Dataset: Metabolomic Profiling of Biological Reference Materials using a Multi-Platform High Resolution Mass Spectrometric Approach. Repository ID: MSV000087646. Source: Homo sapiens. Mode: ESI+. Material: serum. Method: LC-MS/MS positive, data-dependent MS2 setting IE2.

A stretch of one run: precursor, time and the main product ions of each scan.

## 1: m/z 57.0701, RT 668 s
53.0025 999

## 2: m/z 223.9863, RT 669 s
223.9864 999
199.0451 16
196.8543 15
181.9759 422
180.0211 46
145.0100 170
144.0021 34
131.9863 14
127.9228 14

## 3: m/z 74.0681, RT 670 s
71.0290 194
69.0263 51
68.5264 210
60.0218 102
59.5212 276
57.0451 53
57.0337 120
56.0578 999
56.0498 341

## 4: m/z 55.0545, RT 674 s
55.0545 999
53.0389 413
53.0025 182

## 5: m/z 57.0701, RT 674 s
53.0025 999

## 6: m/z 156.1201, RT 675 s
133.1042 352
132.9769 127
123.0833 66
114.9655 76
105.0730 999
72.9372 123

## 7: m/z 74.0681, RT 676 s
74.0681 202
72.0279 129
71.0292 144
69.0265 62
68.5265 182
60.5201 125
59.5213 478
57.0338 132
56.0579 999
56.0498 293

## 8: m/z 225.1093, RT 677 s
225.1094 999
109.1008 20
90.9856 15

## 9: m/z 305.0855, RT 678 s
305.0815 122
248.0646 999
230.0541 169
184.0732 113
104.1069 47

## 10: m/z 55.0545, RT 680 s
55.0545 999
53.0389 372
53.0025 218
51.0233 20

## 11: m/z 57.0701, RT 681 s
53.0025 999

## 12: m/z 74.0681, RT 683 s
74.0681 241
71.0291 132
68.5264 194
60.5201 100
60.0216 74
59.5214 305
57.0337 137
56.0578 999
56.0497 315
54.9968 53
